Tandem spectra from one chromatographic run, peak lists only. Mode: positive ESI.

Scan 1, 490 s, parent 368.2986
266.9942=100
242.0911=97
127.0412=92
324.3171=92
338.2003=92
100.0553=90
325.3245=90
214.0201=87
220.7811=85
263.2378=85
282.2736=85
308.1295=85
355.1602=82
366.4408=38

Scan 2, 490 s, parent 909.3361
226.9519=100
572.3987=59
129.8563=51
351.2328=48
128.9529=47
447.8960=46
578.4470=45
154.0991=44
876.0876=44
236.1299=43
446.2842=43
279.0860=42
123.9400=41
329.2347=40
373.1961=40
430.9142=40
474.2184=40
443.3417=39
229.0487=38
343.1301=38
372.1740=38
711.5549=38

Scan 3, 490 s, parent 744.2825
251.0918=100
269.1063=67
187.0740=66
233.0839=61
205.0843=60
177.0913=46
216.1329=44
687.4868=44
491.3514=41
500.2634=40
635.3677=34
688.4809=33
516.3494=32
161.0971=31
403.2151=31
742.5269=31
280.1476=28
415.2547=28
157.1081=27
431.3011=27
141.0641=26
252.0910=26

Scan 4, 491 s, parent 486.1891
374.2288=100
375.2306=73
262.1051=25
129.9892=16
374.7976=13
263.1284=12
213.0835=12
194.1931=12
242.0910=12
189.0331=11
214.9673=11
314.8701=10
152.0062=10
244.0800=10
265.0626=10
313.7692=10
200.8614=9
374.1423=9
430.3178=9
313.0363=9
377.1915=9
369.1392=9

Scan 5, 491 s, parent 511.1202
132.9888=100
508.3189=79
206.9889=70
443.2075=65
508.5799=60
374.1731=59
130.9722=58
124.0906=55
317.2053=54
175.1164=50
381.2904=50
472.3322=50
116.0559=49
122.0901=49
288.0305=46
172.1189=45
382.2990=45
242.8503=44
284.2867=44
395.2987=44
371.2491=43
413.2494=43

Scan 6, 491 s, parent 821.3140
819.4932=100
344.3070=81
290.1252=78
107.9679=74
481.1868=72
804.5793=72
158.9641=69
803.2250=69
636.8266=68
819.2275=68
320.8882=66
184.9021=65
332.1843=63
699.6442=63
710.4348=63
490.2885=62
453.2951=60
282.8288=59
288.8925=59
481.2872=59
184.8831=57
367.7715=57

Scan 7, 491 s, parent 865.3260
861.5684=100
158.9628=78
465.1645=72
822.6890=69
186.1192=56
266.9648=56
116.0616=54
805.9461=54
687.1913=51
197.0100=48
280.9909=48
704.5375=48
729.5960=47
158.8792=46
305.7791=46
597.3679=46
380.8164=45
437.2235=45
386.8720=44
551.3905=44
107.9679=43
175.1190=42

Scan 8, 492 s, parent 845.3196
279.0870=100
674.4514=58
786.5775=50
561.3484=48
785.6124=46
189.0971=45
449.2236=43
777.5696=42
233.0751=40
786.5593=40
251.0888=39
778.5408=39
283.2696=37
207.1206=34
486.3429=31
283.9747=29
778.4036=28
207.0977=28
226.9526=28
307.1380=28
442.8597=28
778.5559=27

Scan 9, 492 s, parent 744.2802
251.0916=100
269.1006=43
187.0727=41
233.0791=40
687.4807=38
205.0844=35
515.3419=34
742.5089=33
159.0773=26
684.5175=25
575.3564=23
572.4073=23
223.1001=21
576.3616=21
288.1269=21
627.4501=20
226.9476=19
122.0615=18
308.1456=18
427.0665=18
215.0899=18
246.1178=18

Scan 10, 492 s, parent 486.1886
374.2354=100
129.9856=79
483.3632=50
252.1305=43
455.2850=43
321.1310=43
484.3675=41
171.0060=37
375.2323=37
148.9399=36
389.1109=36
349.1808=35
213.0052=34
218.0042=31
239.9345=31
373.7693=31
374.2890=31
377.1631=29
189.0305=28
252.8674=26
399.1746=25
484.4102=25

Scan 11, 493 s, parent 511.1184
372.1896=100
122.0989=96
139.1360=80
350.2155=72
381.8078=72
151.9720=65
286.0582=63
171.1361=61
174.8717=61
387.1817=61
509.2552=61
184.8833=58
439.9290=56
172.1243=54
371.1497=52
375.1212=52
373.1617=49
507.3217=49
204.0957=48
483.2982=48
508.5463=48
509.3644=48

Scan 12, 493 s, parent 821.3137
226.9512=100
243.9378=96
282.9563=82
298.9342=79
207.1151=77
158.9624=75
163.0456=73
171.8398=73
258.1611=73
440.2801=73
316.2103=72
381.3024=72
575.4164=70
221.0030=68
372.0859=68
525.3580=68
414.7845=66
508.3354=63
743.7169=62
216.9154=61
420.8788=61
477.3094=61

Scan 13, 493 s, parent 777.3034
775.5343=100
434.2617=91
226.9504=77
189.0114=71
353.9275=71
774.5167=71
188.1313=69
265.0725=69
525.3568=69
184.8908=68
438.8860=68
116.0553=66
349.2217=66
663.4133=66
694.4265=66
118.1271=65
238.1006=65
266.9715=63
307.2429=63
731.9586=63
429.7073=62
175.9577=60

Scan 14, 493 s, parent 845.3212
777.5646=100
673.4683=83
297.0869=77
843.6266=60
207.1032=58
786.5995=52
189.0925=51
450.2159=48
787.6185=45
279.0877=42
785.5948=41
304.9634=40
808.0671=40
282.1601=38
169.8160=36
185.8887=36
298.2842=36
342.1613=36
841.6705=36
226.9490=34
315.1707=34
561.3341=34

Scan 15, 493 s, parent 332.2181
240.2680=100
241.2620=27
103.0537=24
286.1626=24
251.1139=22
330.2142=22
95.1188=22
330.1600=19
120.0623=19
150.0935=18
242.2863=17
277.1808=14

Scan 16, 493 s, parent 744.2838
269.1038=100
233.0807=74
687.4791=36
223.0995=31
252.0857=26
251.0916=22
632.4127=22
630.3964=20
742.5183=20
265.9709=19
189.0946=19
518.2659=19
627.4543=18
159.0835=18
684.5070=17
685.5054=17
463.2242=16
572.3889=15
190.0883=15
134.0745=14
272.1343=13
169.0595=13

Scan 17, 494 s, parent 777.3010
775.5325=100
197.9752=39
496.3363=39
439.1749=38
373.1887=36
604.9127=35
724.7827=35
759.7601=35
285.8328=34
300.9576=34
417.1797=34
471.0946=34
610.4764=34
654.9604=34
279.1460=33
341.3446=33
184.8888=32
387.2797=32
774.4726=32
226.9512=32
269.7691=32
592.3155=32

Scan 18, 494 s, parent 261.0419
207.0951=100
179.0842=81
193.1796=79
220.1164=71
245.1169=58
259.2240=50
152.0726=46

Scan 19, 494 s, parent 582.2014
292.8643=100
226.9499=89
564.9140=89
139.0750=84
260.3050=84
580.4309=82
540.3707=72
579.2663=72
158.9647=70
243.9419=70
310.8327=70
379.1022=70
414.8131=68
301.1614=67
429.2827=67
441.2116=67
574.3191=67
363.0809=65
514.2896=65
282.2738=63
561.3340=63
579.3818=63

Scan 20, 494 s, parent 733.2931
226.9510=100
158.9607=57
649.4557=53
294.7338=52
227.1402=47
233.1394=47
266.8871=46
700.4659=46
548.8890=44
222.1645=43
731.1870=42
731.5034=42
345.1869=41
404.2687=41
238.7399=40
628.8467=40
587.5491=39
129.9970=38
239.1029=38
622.0029=38
294.2112=37
532.3413=37

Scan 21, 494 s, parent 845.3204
279.0853=100
243.9435=74
233.0878=61
778.5735=59
265.9652=56
297.0946=56
842.6257=54
573.2465=46
786.5773=45
274.8135=43
730.5557=42
785.5814=42
205.1578=39
135.0029=39
282.9664=37
165.9249=37
733.5005=37
137.0569=36
420.7809=36
251.0935=34
116.0511=34
147.0804=34

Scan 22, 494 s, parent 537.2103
282.2738=100
129.9947=74
282.3240=74
534.3491=66
186.9675=60
208.1074=57
340.1506=57
281.2950=56
107.9660=55
231.0382=55
320.1475=55
123.0443=53
203.0508=53
362.9823=53
289.7968=52
280.8512=51
373.1502=51
414.2822=49
200.2050=48
279.1294=48
533.9129=45
301.0647=43

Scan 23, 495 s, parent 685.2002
477.2618=100
683.4341=97
95.0859=81
648.8574=76
347.7876=73
107.9611=72
620.9064=72
330.2614=69
287.1702=67
373.2925=67
371.1805=64
226.9482=63
655.4597=63
149.9643=60
332.6819=60
229.1362=58
500.7714=58
153.0018=57
175.9604=57
477.3335=57
211.0607=55
284.2737=55

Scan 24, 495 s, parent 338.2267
135.1185=100
114.0913=55
139.1121=46
142.1574=46
153.1312=45
125.0981=43
121.1025=42
111.1180=38
111.0837=36
109.1015=33
123.1227=32
97.1023=31
114.1290=27
95.0853=26
107.0860=26
100.0767=25
100.1132=23
296.3340=23
136.1216=23
254.2796=21
97.1346=20
121.1290=20

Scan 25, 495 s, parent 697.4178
360.3226=100
361.3243=31
311.3003=11
312.3028=5
347.1497=4
359.8496=4
273.2553=4
226.9484=4
694.9779=4
362.3304=4
517.2686=4
563.3261=4
582.8937=3
306.2846=3
360.3965=3
390.2074=3
170.0808=3
227.9539=3
349.1774=3
423.7422=3
310.7452=3
413.3027=3

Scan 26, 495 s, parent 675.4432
338.3417=100
321.3162=53
339.3400=36
135.1161=19
340.3472=18
226.2184=18
114.0938=17
128.1047=16
142.1234=15
97.1019=14
125.0950=13
95.0874=13
265.9656=13
111.1167=13
149.1356=13
156.1342=13
240.2339=13
303.3034=12
139.1174=12
153.1286=10
322.3215=10
219.2180=10

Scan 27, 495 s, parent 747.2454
251.0887=100
744.5334=100
709.3773=65
269.1048=60
687.4706=58
745.5396=51
413.2675=50
400.2413=45
187.0767=44
710.3870=42
745.0480=39
252.0908=36
515.3414=36
308.1597=35
289.9664=34
463.2268=34
403.2186=33
233.0844=32
684.5351=30
253.0987=29
572.3891=28
637.1844=28

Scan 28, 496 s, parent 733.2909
158.9657=100
586.8116=85
216.9390=72
226.9520=70
156.9986=65
487.7060=62
393.2950=61
704.4226=61
334.1139=58
400.7950=58
727.0407=57
194.1297=55
243.9375=55
731.4675=54
328.9102=53
730.6353=53
163.0737=51
479.3122=51
665.5732=51
117.0955=47
294.1329=47
366.2470=47

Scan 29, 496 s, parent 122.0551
106.0658=100
107.0701=61
117.0589=20

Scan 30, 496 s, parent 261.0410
228.0771=100
219.1049=98
175.1035=48
95.9700=11

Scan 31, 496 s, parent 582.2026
158.9648=100
107.9681=96
393.2681=77
492.0803=69
175.9605=65
314.1789=62
226.9424=58
580.0190=58
242.8445=57
336.8991=55
579.3990=55
296.1845=53
291.1674=52
243.9406=49
575.0018=49
200.1206=47
240.8976=47
447.2924=47
463.2957=45
511.3736=45
547.3331=45
580.4553=44

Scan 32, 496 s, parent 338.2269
121.1008=100
107.0875=80
135.1178=70
97.1015=59
128.1064=49
125.0960=48
114.0935=46
149.1327=46
139.1109=35
97.0653=34
111.0802=32
153.1288=29
163.1466=27
125.1341=25
96.0802=24
95.0860=24
177.1598=24
123.1129=24
109.1033=23
100.0792=23
111.1176=21
114.0720=19

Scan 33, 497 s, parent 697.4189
360.3249=100
361.3248=27
311.2937=12
312.2954=5
175.9525=5
509.8309=5
694.4725=5
105.0249=4
248.2271=4
275.3417=4
477.2531=4
214.1134=4
362.3465=4
346.3564=4
188.1232=4
310.2786=4
183.0962=3
242.8816=3
313.2375=3
357.1466=3
683.6385=3
356.3768=3

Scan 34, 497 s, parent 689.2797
686.4401=100
685.4438=42
686.7905=34
687.4397=28
669.1403=24
465.2423=21
343.1267=20
492.3714=20
630.4099=20
301.2135=20
314.1963=18
364.2005=17
603.3815=17
687.1504=17
331.6916=16
427.2027=16
452.2753=16
663.3917=16
514.2896=16
216.9184=16
317.7979=16
346.7491=16

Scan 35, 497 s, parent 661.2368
549.3416=100
225.0812=70
223.1464=55
659.4778=51
179.0674=48
207.0638=39
269.1518=39
550.3483=37
437.2294=35
599.4381=31
390.3644=30
471.1091=29
465.3378=27
600.4327=24
630.1600=22
381.2715=21
438.2147=21
147.0828=21
206.9376=21
548.3483=21
251.1334=20
659.5444=20

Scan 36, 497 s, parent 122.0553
107.0743=100
106.0667=79
104.8720=33
108.0818=27
106.8789=21

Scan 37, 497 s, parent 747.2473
251.0897=100
745.5375=78
709.3755=66
744.5330=62
413.2654=47
572.3931=42
575.3486=39
685.4785=39
684.5253=38
710.3798=36
308.1505=34
262.1440=33
633.4250=33
269.0998=31
574.4164=30
551.3632=30
634.4348=30
573.3770=29
635.3782=29
687.4916=28
593.6386=26
187.0694=25

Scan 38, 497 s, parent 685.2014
259.9038=100
671.3250=87
510.3568=82
683.5294=77
243.9529=76
577.4475=76
173.0814=74
485.3833=74
683.4529=74
158.9663=73
580.6899=73
660.4985=73
672.8625=73
283.2570=71
347.2237=71
352.3119=71
682.9934=69
597.3978=68
502.8088=66
650.3995=66
352.1700=65
447.3784=63

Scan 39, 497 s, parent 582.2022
184.0697=100
506.6766=86
226.9522=82
419.2473=80
511.3758=80
158.9612=76
264.9236=76
320.7108=76
381.2715=73
173.1588=71
312.3117=70
291.8947=68
507.2995=68
579.3382=67
413.2661=65
502.3314=65
523.2788=62
175.0323=61
193.0938=61
211.0260=61
242.8971=61
218.9221=58

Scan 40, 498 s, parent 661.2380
601.4467=100
549.3394=90
465.3293=85
151.0767=80
550.3533=80
659.4584=76
599.4233=75
225.0733=61
599.4700=61
353.2024=59
495.2616=59
223.1458=58
600.4342=57
269.1457=52
551.3273=52
489.3160=49
321.7155=48
419.2065=45
435.0990=44
437.2177=44
550.5830=42
192.0659=40

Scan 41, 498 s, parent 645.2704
137.0111=100
121.0104=87
475.2880=78
155.0243=75
211.0587=74
642.9478=64
642.4128=60
265.8632=53
122.0189=52
535.3273=52
642.4543=50
171.0131=50
545.4891=50
134.9282=49
376.3162=49
175.9520=45
138.0182=44
643.4377=44
135.0034=43
408.3075=43
181.0601=42
199.0038=40

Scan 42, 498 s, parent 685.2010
158.9593=100
311.2988=96
683.4299=88
547.6434=75
619.4229=67
351.2621=64
202.9879=63
298.9542=62
677.3339=61
682.5080=59
107.9699=58
243.9299=58
344.8833=58
562.8378=58
642.9730=58
326.0243=55
488.3639=54
597.3380=54
598.8858=54
171.1097=53
252.1900=53
265.9508=53

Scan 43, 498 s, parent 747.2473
251.0943=100
744.5327=91
745.5498=48
709.3729=45
269.0977=44
413.2595=42
710.3779=40
461.2689=32
216.0960=29
685.4611=27
745.4989=27
311.1074=24
572.3777=24
351.1143=24
684.5186=24
693.3374=23
631.4312=22
199.1077=20
521.2951=20
271.1136=19
223.0981=19
636.3806=19

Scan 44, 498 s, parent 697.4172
311.2933=100
360.3203=82
312.2910=61
158.9643=59
361.3259=39
184.8829=38
210.0436=37
694.1732=36
520.3405=35
529.3639=35
655.3217=35
107.9637=35
362.3219=34
314.2837=33
371.3407=33
175.9494=32
357.1955=32
428.7786=32
631.4631=31
694.9312=31
333.1931=30
337.2707=30

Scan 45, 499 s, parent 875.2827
323.1122=100
872.6111=93
873.6174=89
172.1164=72
305.1007=60
277.1137=59
531.3210=51
226.9467=51
231.0992=49
158.9576=43
703.4302=43
471.1016=42
236.0898=39
571.9734=37
813.5973=36
816.5446=36
200.9317=34
538.3910=34
816.5941=34
233.1145=34
116.0507=33
515.2455=33

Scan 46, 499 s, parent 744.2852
251.0884=100
205.0853=79
632.4208=44
223.0950=42
684.5116=40
308.1391=40
679.4489=38
233.0789=37
226.9467=34
742.5086=33
460.2681=32
572.3883=30
521.3034=29
685.4895=29
230.2517=28
402.2526=28
463.2514=28
487.3051=28
728.6600=27
489.3202=26
741.9361=26
159.0848=26

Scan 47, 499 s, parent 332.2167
332.2129=100
301.1779=73
240.2763=55
306.1687=49
205.0717=48
317.1978=40
163.1393=39
241.2752=38
315.1170=38
107.9699=35
269.2652=33
119.0892=32
243.7720=18
312.6663=5

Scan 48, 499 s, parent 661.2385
549.3368=100
599.4355=63
223.1413=59
601.4459=59
437.2088=56
133.0643=47
207.0660=44
550.3302=41
225.0714=40
325.0876=40
151.0780=39
659.4688=37
438.2222=35
226.0823=34
383.1389=33
551.3273=33
636.3983=33
179.0685=32
439.2011=31
648.6726=30
288.0974=29
357.2639=29

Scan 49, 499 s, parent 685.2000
682.4813=100
682.0862=96
683.4338=96
158.9892=88
606.4045=85
213.9438=81
603.8488=78
573.4398=72
682.9234=72
173.0886=71
599.8939=71
295.1703=70
361.2350=70
226.9455=68
429.2935=67
577.3881=67
221.0882=65
471.3133=65
344.1327=64
510.8677=64
526.9620=62
169.0978=61

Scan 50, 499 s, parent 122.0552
106.0658=100
108.0744=29
107.0717=28
106.1411=8

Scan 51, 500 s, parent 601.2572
598.3938=100
366.1884=63
488.3107=63
264.2266=61
156.1711=60
564.3587=60
107.9653=57
533.3455=54
598.9006=54
202.1549=52
256.2292=51
441.2979=49
258.1379=48
433.1205=48
515.4574=48
554.5577=48
597.5222=46
129.9852=45
158.9616=45
226.9564=43
486.3906=43
207.1688=42

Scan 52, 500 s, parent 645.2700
153.0044=100
371.1654=81
642.9421=68
123.0152=61
173.1201=57
597.1525=57
612.3345=54
211.0571=53
611.4041=53
635.0936=53
471.4084=52
642.4091=52
121.0183=51
499.4432=51
535.3514=51
584.4540=48
439.1348=47
569.8091=47
588.4254=47
193.0793=46
643.7304=46
256.2356=45

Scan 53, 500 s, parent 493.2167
381.2527=100
269.1375=87
256.1178=45
217.0495=35
184.8827=32
336.7845=32
384.2684=32
149.9053=31
123.1168=30
179.1262=30
357.2854=30
234.1516=29
187.9397=28
205.1627=28
484.1152=28
262.0957=27
301.8100=25
312.8068=25
318.7929=23
325.1800=22
224.1438=21
292.2982=18

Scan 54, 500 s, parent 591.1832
535.3257=100
589.4219=92
479.2524=70
175.9572=61
139.0722=56
279.1517=56
309.1321=55
376.2000=54
125.0945=50
194.0540=50
211.0665=49
589.3536=48
244.0204=47
406.1743=47
167.0620=46
533.3502=46
307.1094=45
399.2926=45
203.1380=44
285.0181=44
589.4832=44
137.9245=43

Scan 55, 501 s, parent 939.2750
219.1726=100
662.4052=45
220.1758=42
301.1816=37
663.4111=29
631.3932=29
158.9642=27
583.3693=26
379.9153=26
937.6436=25
661.3965=24
328.1587=24
640.4139=24
558.7607=20
217.1054=20
594.6945=20
276.1506=19
416.1957=19
471.1106=19
323.1914=18
932.9919=18
381.1771=18

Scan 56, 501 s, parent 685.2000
683.4521=100
619.3533=99
683.2672=79
267.1660=73
371.1580=71
676.2775=71
184.8909=69
668.5721=69
179.0064=67
461.7831=67
135.0785=65
385.8582=65
669.4576=64
521.0715=63
406.7685=61
598.3110=61
343.2254=60
341.0201=59
481.6838=59
260.2112=57
464.8590=57
638.1572=57

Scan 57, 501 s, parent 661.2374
549.3347=100
225.0774=68
179.0701=53
377.2031=51
197.0824=44
659.4801=43
601.4423=37
495.2584=34
550.3404=34
437.2041=33
551.3275=26
602.4320=23
439.1927=20
658.4407=20
151.0732=18
177.0546=18
438.2164=18
383.1288=17
129.9853=17
143.0481=17
503.5619=17
603.4552=17

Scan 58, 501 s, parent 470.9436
172.1148=100
116.0522=63
268.0248=21
469.3901=13
117.0822=12
285.2636=12
295.0610=11
296.0191=11
128.1470=11
195.9802=10
284.2326=10
324.3804=10
193.0712=10
292.8805=10
411.9429=10
195.9329=9
200.8580=9
204.0896=9
294.9824=9
184.8774=9
117.8522=8
236.0316=8

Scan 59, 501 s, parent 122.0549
106.0655=100
107.0704=61
106.1679=15

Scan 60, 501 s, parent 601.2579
598.3865=100
599.3771=100
370.2330=74
496.6675=74
598.8962=69
281.0572=64
312.2827=63
537.2969=60
599.3094=56
377.2278=54
333.1712=53
472.8747=51
520.4902=51
290.7149=50
393.1760=50
507.3384=49
152.9940=47
599.5043=47
243.9428=46
349.0312=46
357.1352=46
366.2343=46

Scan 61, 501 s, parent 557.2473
554.8868=100
495.2935=88
554.8300=88
554.1926=87
135.0091=83
554.3664=80
185.0858=73
487.4186=72
174.1167=70
489.3011=68
554.2347=67
269.1345=65
486.4875=65
320.1537=62
196.2199=60
238.8930=60
216.9265=57
107.0474=53
375.9031=52
496.4014=52
158.9592=48
357.3232=48

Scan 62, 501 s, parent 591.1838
589.4197=100
479.2623=73
371.1818=50
525.2847=46
211.0531=35
554.4550=35
524.3660=34
419.2257=32
531.3346=32
213.0796=31
173.0783=30
185.0858=30
183.0580=30
184.0611=30
282.2797=29
151.0382=28
588.4707=28
139.0723=28
149.0635=28
253.8773=28
123.0793=27
229.0685=27

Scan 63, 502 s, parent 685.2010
683.5564=100
193.0520=96
683.4406=80
683.6215=76
497.2799=70
175.9521=68
146.8726=65
156.0743=54
399.4483=54
640.5935=54
681.4647=54
473.2171=53
545.6567=53
547.4015=53
334.3459=52
490.7509=52
599.8849=52
654.4345=52
184.9073=51
667.2971=48
487.2696=47
591.4766=47

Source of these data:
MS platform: maXis
Material: N-methyl-metacryloyl-lupinine
Run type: standard
Extract: methanol
Method: Bruker maXis qTOF, C18, positive ESI, data-dependent MS/MS
Data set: Pretwick Phytochemical Library (NIH)
